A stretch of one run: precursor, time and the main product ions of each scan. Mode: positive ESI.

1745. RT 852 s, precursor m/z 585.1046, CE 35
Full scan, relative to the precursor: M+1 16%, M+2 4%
362.9580 11
381.1165 100
404.9713 28
423.0229 26
451.0395 21
455.2679 11
492.9959 17
523.1627 11
549.0992 15
566.9853 38

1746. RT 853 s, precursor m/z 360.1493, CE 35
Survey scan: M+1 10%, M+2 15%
167.9114 18
185.9999 47
190.9147 10
198.2198 36
289.1227 34
314.0670 57
315.3023 12
324.8680 70
342.1474 100
343.0049 97

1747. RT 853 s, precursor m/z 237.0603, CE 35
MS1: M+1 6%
177.0633 9
179.0689 12
180.0505 14
186.2209 8
186.8780 18
191.0868 31
193.0140 8
200.9144 6
204.9013 100
219.0999 78

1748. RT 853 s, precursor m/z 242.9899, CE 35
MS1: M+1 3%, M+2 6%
84.9287 22
129.0092 29
145.0734 15
159.0510 3
168.9789 5
196.0160 11
197.1000 100
215.2422 5
224.1923 4
225.1030 10

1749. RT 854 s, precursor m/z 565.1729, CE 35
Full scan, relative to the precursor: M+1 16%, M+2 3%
283.1061 9
314.1098 4
343.0540 13
360.0441 5
361.1152 13
385.1760 100
403.1508 82
431.0906 19
435.1743 6
547.1817 6

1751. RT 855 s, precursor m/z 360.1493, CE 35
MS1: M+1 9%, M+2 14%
160.8994 9
167.9798 11
186.0309 31
198.1693 9
231.1182 21
272.0811 10
314.0424 45
324.7085 100
342.3649 38
343.0446 76

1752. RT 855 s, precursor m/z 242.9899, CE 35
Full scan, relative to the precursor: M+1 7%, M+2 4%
84.9830 21
99.0626 4
129.0488 31
145.0099 13
158.9436 4
169.0788 5
196.0075 6
197.1280 100
215.2068 6
225.1089 11

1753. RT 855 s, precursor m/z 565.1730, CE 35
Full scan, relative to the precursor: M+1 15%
283.0996 4
313.0225 7
324.9776 5
342.7108 5
360.7677 16
365.0867 7
385.1411 100
403.1569 70
431.0300 10
466.9016 3

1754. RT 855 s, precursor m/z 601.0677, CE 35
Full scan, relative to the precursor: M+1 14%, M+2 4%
277.1108 12
306.9601 10
318.9612 6
336.9274 4
347.0197 3
378.9848 21
396.9911 27
402.9797 8
420.9969 29
439.0127 100

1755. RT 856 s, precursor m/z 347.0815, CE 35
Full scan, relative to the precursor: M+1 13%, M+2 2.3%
199.0699 2
227.1206 4
271.1098 41
301.2091 3
328.1933 9
329.1510 100

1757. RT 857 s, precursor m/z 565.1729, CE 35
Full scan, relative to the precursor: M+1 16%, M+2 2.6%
283.0553 5
313.0125 4
324.9661 4
343.1299 9
361.0768 17
385.1609 86
403.1051 100
431.1089 19
467.1064 4
547.2646 5

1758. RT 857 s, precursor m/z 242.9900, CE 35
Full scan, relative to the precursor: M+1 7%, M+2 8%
84.9540 20
98.9333 3
129.0574 29
145.0601 14
159.0153 3
169.1092 4
196.0161 8
197.1144 100
215.1569 6
225.0736 7

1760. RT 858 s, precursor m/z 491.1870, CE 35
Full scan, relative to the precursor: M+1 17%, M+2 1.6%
149.0610 34
298.8632 21
317.2387 26
359.0437 37
361.0984 100
401.2827 32
433.9828 29
473.5217 27

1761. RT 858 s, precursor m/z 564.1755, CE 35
299.9921 36
347.0732 55
359.9997 100
361.2421 34
395.0979 51
423.3479 69
429.9211 93
433.3804 34
482.8582 53
554.6313 91

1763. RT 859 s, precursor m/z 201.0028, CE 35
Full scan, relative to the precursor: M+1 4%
182.9811 100

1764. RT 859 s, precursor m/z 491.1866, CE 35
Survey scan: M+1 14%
148.8597 88
269.2062 100
299.1308 75
329.2212 38
361.0093 100
426.3131 67
446.9224 51
471.0710 30
472.0442 50
472.9826 84

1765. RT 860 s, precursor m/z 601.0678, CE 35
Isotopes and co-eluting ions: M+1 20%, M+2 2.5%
277.0062 11
306.8749 8
319.0073 5
329.0715 6
336.8106 4
379.0200 21
396.9865 20
402.9180 9
421.1085 28
439.0537 100

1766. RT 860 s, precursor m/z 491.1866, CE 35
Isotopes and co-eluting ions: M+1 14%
150.9769 100
247.2498 6
363.0821 11
377.4547 5
380.9909 4
431.4186 4
455.9930 3
456.7440 7
457.5179 3
475.2359 10

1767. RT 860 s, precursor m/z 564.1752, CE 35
359.8130 40
381.0743 27
387.7663 100
392.6670 23
394.9820 41
430.1676 56
461.9616 47
465.9533 67
504.9891 17
535.7941 21

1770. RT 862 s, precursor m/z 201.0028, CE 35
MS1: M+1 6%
182.9415 100

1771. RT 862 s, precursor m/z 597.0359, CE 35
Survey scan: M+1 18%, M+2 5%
276.9633 2
375.0138 6
396.9307 4
399.0385 4
417.0202 100
433.8416 4
435.0659 91

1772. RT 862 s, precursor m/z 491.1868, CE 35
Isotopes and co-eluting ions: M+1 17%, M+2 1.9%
149.1271 63
285.1158 56
357.1505 100
361.2209 47
379.1246 31
387.1488 19
472.2969 56

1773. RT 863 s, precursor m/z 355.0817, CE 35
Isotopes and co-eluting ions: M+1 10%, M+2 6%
132.9677 6
149.0100 5
151.0238 100
255.2861 6
308.8145 6
313.3320 28
319.1653 4
331.1261 11
332.2343 6
337.1708 16

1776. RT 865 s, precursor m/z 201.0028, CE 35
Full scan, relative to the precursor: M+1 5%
182.9454 100

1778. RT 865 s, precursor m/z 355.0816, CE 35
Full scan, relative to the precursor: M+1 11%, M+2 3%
132.9496 16
150.8827 100
194.0619 7
225.1618 6
233.0068 4
311.0078 4
313.2838 48
314.1261 10
331.1609 24
337.2280 43

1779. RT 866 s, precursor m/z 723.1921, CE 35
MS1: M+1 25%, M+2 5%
321.1678 65
484.8513 65
561.4395 94
587.9966 100
589.0434 53
686.9360 71

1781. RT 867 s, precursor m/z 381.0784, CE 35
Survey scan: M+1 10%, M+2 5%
201.0026 100
207.2056 12
218.9665 99
318.8848 4
321.3022 2
322.9531 2
344.9399 3
363.0383 34

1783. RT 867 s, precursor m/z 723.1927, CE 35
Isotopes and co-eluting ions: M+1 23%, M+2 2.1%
440.9586 68
572.7596 41
593.2977 59
622.9452 55
625.0771 100
690.8840 68

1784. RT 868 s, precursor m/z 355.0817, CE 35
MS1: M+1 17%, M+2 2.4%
151.0046 100
195.1844 13
274.0984 10
311.0427 13
313.2312 43
314.1878 16
326.2117 18
327.2894 10
331.0501 27
337.2098 43

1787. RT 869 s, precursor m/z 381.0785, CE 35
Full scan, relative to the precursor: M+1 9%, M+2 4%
201.0096 95
207.1475 10
219.0342 100
265.0661 3
319.0884 5
335.2277 4
337.1796 4
344.9795 9
362.3753 11
363.1131 39

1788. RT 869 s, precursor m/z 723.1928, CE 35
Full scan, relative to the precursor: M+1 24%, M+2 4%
440.9979 35
458.1675 100
561.2307 39
590.2363 69
623.3885 78
705.1962 43

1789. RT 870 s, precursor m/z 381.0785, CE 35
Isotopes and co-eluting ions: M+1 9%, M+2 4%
201.0112 100
201.9878 18
207.1645 18
218.9861 91
220.1019 42
252.1108 69
253.1186 21
292.0964 12
346.3820 12
364.0588 46

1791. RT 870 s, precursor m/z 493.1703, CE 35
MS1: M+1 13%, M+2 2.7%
150.8818 100
152.0006 52
215.2072 6
247.2339 9
332.2136 10
345.0114 6
360.3326 8
407.0369 6
416.4330 7
476.4661 8

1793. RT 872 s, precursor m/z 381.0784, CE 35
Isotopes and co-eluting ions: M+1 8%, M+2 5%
200.9828 100
207.1317 11
219.0380 82
247.0250 3
291.1922 4
318.9741 5
345.0269 11
363.1096 59

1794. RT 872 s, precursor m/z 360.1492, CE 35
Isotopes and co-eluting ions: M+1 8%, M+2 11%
162.9471 6
199.0245 34
289.0057 11
306.6884 8
324.3264 16
324.9557 84
326.0114 10
342.2963 19
342.9527 100
344.0989 8

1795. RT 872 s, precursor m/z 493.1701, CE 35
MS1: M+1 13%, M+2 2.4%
150.9951 100
152.0267 46
332.0917 10
350.3595 6
359.9965 6
402.0161 9
456.8468 10
457.9480 6
475.4618 13
476.4398 6

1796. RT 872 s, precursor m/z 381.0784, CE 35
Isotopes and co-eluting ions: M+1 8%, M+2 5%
201.0108 95
202.0336 42
207.1973 18
218.9980 99
219.9481 29
234.0234 15
252.0887 100
253.0625 20
363.0843 13
364.0515 78

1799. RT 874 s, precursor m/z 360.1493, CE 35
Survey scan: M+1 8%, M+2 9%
162.9912 4
199.1271 31
231.1967 5
288.9630 7
306.9177 14
317.1041 3
324.8439 100
325.9875 9
342.8048 95
343.8451 11

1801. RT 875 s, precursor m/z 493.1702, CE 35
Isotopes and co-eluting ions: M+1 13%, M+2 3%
151.0430 100
152.0315 51
320.2565 5
323.1146 5
332.2333 8
359.2564 6
363.1371 9
364.2638 5
380.3413 5
390.2405 6

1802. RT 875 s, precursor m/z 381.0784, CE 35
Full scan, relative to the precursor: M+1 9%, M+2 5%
200.9635 100
201.9110 51
207.2247 19
219.0707 52
220.0467 59
234.0503 26
252.1068 91
253.0391 14
363.3166 15
364.0915 83

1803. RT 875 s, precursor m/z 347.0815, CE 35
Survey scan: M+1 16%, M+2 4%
227.1457 4
270.0201 2
271.0576 42
283.1411 2
301.0770 3
328.2617 9
329.1561 100

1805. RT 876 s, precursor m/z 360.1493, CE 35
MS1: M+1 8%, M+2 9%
162.8013 8
180.0865 6
198.1931 14
276.8655 5
289.1250 11
314.2655 12
324.7534 100
341.3734 12
342.3253 17
342.9807 78

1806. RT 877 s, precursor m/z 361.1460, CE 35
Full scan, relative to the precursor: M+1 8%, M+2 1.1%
181.0350 7
187.0157 9
199.0462 29
288.7512 11
306.7814 11
324.8851 100
325.9281 18
342.3937 27
343.0008 73
343.9462 9

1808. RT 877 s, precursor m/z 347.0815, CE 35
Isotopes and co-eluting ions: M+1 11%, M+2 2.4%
227.0691 3
271.0540 43
301.1055 3
328.3310 10
329.1396 100

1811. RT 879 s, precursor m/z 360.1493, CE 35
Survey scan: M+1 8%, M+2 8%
106.1355 9
197.0350 11
198.1573 9
214.2366 6
230.2490 6
259.0783 16
289.1139 16
301.1058 7
324.9381 98
342.8624 100

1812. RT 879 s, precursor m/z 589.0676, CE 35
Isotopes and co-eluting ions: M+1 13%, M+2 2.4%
277.0748 11
307.0087 17
319.1159 3
336.9997 7
367.0542 24
391.0731 12
397.0187 23
409.1031 60
427.0807 100
571.1701 7

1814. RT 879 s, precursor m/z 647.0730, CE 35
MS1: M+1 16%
421.0185 3
439.1082 100
447.0126 2
455.0503 58

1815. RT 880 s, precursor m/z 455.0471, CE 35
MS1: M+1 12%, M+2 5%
319.1152 3
320.9975 3
349.1011 12
351.2609 2
393.1173 7
409.1922 3
419.1002 11
437.0086 100

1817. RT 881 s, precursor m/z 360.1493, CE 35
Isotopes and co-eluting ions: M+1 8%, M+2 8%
162.8549 10
180.0882 9
198.0450 8
276.8938 5
289.1115 20
306.9698 11
324.8156 100
341.2536 7
342.3593 18
342.9959 86

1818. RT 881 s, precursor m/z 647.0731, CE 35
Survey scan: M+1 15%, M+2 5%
421.1183 9
439.0771 100
446.3013 2
454.5566 5
455.1575 52

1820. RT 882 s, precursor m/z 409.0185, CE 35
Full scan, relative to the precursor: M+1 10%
275.0323 3
318.9783 12
347.0241 9
363.0600 8
373.0078 4
391.0095 100

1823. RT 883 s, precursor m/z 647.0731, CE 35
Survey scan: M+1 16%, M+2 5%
421.0410 8
438.9903 100
447.0298 3
455.1141 67

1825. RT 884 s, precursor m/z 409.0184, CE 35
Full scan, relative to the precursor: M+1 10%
275.0099 2
319.0597 12
346.9992 8
362.9471 7
373.0872 4
390.9908 100

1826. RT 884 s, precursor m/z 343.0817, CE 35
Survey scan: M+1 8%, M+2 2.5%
125.0836 3
133.0259 22
150.9361 100
202.8398 5
213.1502 3
237.7737 4
247.0532 3
299.2056 3
314.3638 7
325.2614 11

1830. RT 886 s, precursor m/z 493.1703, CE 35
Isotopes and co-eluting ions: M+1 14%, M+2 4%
151.0440 100
313.3745 5
317.1893 6
331.2492 6
333.3920 4
344.2230 4
345.2856 5
419.4693 4
447.4218 3
475.3286 11

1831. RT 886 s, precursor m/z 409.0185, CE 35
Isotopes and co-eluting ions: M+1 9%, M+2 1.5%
275.0162 3
319.0104 10
346.9958 8
363.0481 7
373.0982 4
391.0133 100

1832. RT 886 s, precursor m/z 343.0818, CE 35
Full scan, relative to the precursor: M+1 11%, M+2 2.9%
104.9042 3
132.8620 9
150.9749 100
220.9860 4
247.0158 3
306.9564 2
324.1900 9
325.1076 20

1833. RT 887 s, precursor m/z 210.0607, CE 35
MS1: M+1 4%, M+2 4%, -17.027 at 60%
174.9935 6
192.8910 100

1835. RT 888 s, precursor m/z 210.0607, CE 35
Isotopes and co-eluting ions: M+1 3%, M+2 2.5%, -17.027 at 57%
174.8487 6
192.8710 100

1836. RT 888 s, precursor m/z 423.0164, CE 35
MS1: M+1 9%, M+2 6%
170.9844 4
260.9351 8
307.0847 2
317.1385 10
327.1953 2
361.0502 8
387.0464 19
405.1692 100

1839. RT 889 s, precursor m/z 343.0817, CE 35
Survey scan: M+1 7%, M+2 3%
124.9298 3
132.9632 7
151.0134 100
179.1767 3
203.1370 6
220.9235 4
270.9033 4
288.7308 6
324.3919 16
325.1862 24

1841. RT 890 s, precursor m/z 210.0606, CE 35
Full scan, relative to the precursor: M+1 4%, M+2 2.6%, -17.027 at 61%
174.8810 6
192.8640 100

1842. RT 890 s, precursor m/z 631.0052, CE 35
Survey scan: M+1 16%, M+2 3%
421.0118 8
423.0748 7
437.9901 3
439.0146 100
534.2050 4

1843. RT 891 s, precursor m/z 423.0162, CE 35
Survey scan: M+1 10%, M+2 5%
171.0879 3
214.9832 3
230.9766 5
261.1507 11
317.0810 13
333.1636 3
361.1188 6
387.2383 11
405.1767 100

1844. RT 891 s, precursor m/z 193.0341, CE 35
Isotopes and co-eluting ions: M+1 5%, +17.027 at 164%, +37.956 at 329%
146.8630 9
174.8666 100

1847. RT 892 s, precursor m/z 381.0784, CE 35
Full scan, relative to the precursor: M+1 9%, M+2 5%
175.2070 4
187.1683 4
200.9937 100
207.0783 13
219.0084 96
250.9715 4
252.0638 4
343.2703 4
344.9908 4
363.0468 40

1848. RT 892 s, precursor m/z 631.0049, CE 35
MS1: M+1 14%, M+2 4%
423.1481 4
439.0334 100

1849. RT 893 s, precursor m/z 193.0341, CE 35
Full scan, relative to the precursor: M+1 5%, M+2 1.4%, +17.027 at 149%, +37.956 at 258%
146.8508 9
174.8452 100

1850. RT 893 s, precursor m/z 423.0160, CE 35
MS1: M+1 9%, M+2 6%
171.0405 4
215.1266 2
231.1069 2
261.1273 17
317.1289 15
387.2630 12
405.0642 100

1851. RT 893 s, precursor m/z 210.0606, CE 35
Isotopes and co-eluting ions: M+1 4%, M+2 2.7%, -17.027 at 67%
174.9374 6
192.8851 100
193.9875 8

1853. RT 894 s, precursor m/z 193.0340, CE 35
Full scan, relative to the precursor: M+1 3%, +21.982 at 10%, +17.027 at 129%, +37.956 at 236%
146.8439 8
174.8556 100

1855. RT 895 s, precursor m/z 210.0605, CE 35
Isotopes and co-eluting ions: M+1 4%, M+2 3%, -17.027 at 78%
174.9318 6
192.8517 100
193.9539 8

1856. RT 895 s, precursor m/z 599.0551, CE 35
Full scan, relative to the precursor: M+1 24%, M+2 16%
389.0431 5
407.0619 100

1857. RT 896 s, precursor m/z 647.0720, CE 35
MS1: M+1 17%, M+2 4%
359.0377 5
422.1479 28
438.9905 98
440.1494 100
453.9589 4
455.2343 32
456.0754 47
478.0691 4
518.2476 8

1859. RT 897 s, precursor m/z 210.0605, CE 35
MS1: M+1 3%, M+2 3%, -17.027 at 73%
174.9100 6
192.8367 100
193.9725 7

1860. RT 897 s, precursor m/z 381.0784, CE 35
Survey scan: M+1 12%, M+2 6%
201.0242 97
207.0602 10
219.0383 100
251.0455 3
304.9699 3
307.3043 2
336.9733 5
341.9835 5
362.1150 14
363.0390 23

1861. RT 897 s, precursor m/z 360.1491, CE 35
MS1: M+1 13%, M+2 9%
126.8636 7
181.1210 11
199.1187 13
272.9146 4
288.9771 20
324.9085 95
326.0816 4
342.2337 19
342.8874 100
344.0038 17

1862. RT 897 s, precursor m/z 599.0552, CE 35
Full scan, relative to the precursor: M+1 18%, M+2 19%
389.0032 6
407.1309 100
437.1050 2

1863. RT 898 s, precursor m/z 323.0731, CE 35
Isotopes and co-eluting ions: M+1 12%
130.9361 100
233.1225 2
287.0924 4
304.9933 14

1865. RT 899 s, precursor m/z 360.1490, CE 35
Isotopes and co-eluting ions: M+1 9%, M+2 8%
162.8629 5
180.8294 6
198.9991 11
254.8986 6
276.8398 6
307.0158 10
324.8623 100
325.8606 24
342.8413 90
343.9069 20

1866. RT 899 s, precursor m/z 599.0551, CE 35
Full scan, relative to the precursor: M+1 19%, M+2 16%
389.0427 6
407.0573 100

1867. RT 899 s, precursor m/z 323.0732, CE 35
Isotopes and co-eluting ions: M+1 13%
130.8737 100
287.1202 4
305.1750 12

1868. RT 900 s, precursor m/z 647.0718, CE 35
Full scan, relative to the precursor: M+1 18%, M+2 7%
421.2501 4
439.0909 65
440.0852 100
455.2125 22
456.1066 50
485.2100 3

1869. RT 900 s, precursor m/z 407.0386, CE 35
215.0783 7
300.9867 13
345.0528 4
371.0349 22
389.0214 100

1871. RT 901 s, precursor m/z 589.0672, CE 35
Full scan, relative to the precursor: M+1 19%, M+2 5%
277.0710 10
307.0319 19
336.8754 8
367.0312 23
391.1002 9
397.0020 25
409.0783 59
426.0186 6
427.0261 100
570.9431 7

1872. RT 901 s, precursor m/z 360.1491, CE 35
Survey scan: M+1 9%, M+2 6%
199.0675 18
254.9676 8
273.1322 7
288.9853 24
308.0690 6
324.2044 7
324.9608 99
326.0493 15
342.8129 100
343.8113 12

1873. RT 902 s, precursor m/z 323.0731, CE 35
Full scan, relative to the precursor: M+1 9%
130.8788 100
287.1617 2
305.0924 10

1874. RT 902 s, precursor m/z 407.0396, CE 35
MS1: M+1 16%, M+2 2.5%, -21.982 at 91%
214.9725 6
301.0528 14
345.0587 5
371.1250 23
389.1028 100

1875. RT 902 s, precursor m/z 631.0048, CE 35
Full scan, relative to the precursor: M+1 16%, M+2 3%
407.0530 4
423.1383 6
427.1110 3
439.3243 100
440.1924 72
501.3058 4
613.3803 5

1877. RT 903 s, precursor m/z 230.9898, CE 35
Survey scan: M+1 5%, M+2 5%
70.8821 22
115.0112 5
125.0020 11
142.0159 5
142.9926 100
170.9349 14
185.0895 4
195.2047 7
213.0704 20
215.8840 6

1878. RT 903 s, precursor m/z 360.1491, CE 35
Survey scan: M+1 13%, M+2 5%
162.9836 5
198.2072 4
254.0347 3
264.0726 4
276.9329 5
288.9907 6
306.8817 11
324.9063 100
342.9012 93

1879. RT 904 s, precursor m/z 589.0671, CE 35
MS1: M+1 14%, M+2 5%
277.0234 10
306.9720 18
336.8644 7
367.0380 18
391.0225 9
396.9407 20
409.1104 54
427.0190 100
544.1635 3
571.1606 4

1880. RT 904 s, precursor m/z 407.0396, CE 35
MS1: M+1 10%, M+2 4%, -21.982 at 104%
215.0124 5
301.1079 13
345.1146 3
371.0962 20
389.0202 100

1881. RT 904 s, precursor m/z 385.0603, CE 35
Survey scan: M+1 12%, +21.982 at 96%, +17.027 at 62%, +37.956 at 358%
193.0128 14
198.1085 22
201.0354 8
236.0556 13
253.1281 41
255.1111 100
303.1928 14
365.9885 20
367.1245 46
368.2269 8

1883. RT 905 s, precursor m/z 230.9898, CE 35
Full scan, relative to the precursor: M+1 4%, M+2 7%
70.9310 18
114.8694 4
125.0034 7
142.9552 100
170.9938 16
187.0317 2
195.0389 7
202.9484 3
213.0501 17
216.2083 3

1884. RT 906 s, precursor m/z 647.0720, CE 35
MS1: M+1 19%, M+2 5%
403.0293 3
420.8793 12
439.1017 100
454.4766 5
455.1469 58

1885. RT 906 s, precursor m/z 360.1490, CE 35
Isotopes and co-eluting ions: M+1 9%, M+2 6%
180.0089 7
276.7569 6
289.0124 17
297.9972 9
306.9756 23
324.3548 46
325.0311 100
340.8350 4
342.3220 32
343.0120 93

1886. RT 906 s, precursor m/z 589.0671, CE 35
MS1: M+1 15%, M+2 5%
277.0397 11
306.9562 21
319.0793 4
336.9528 9
366.9891 23
391.0416 13
396.9795 25
409.0588 60
427.0429 100
571.0872 6

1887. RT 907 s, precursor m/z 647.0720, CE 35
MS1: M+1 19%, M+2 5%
346.1734 10
421.9808 12
424.3503 5
439.0659 60
440.0844 100
455.1871 25
456.1337 51

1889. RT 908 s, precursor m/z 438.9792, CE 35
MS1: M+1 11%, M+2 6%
305.0438 3
333.1014 8
377.0000 5
394.0604 34
395.1267 5
403.0125 10
420.9351 100

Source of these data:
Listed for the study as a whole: Petroselinum crispum, blank sample
MS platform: LTQ-FT (Thermo Fisher Scientific)
Sample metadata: organism: Petroselinum crispum; treatment: cultivation shelf grown, 15N labeled; tissue: root; cultivar: Paramount
Title: LC-MS analysis of parsley
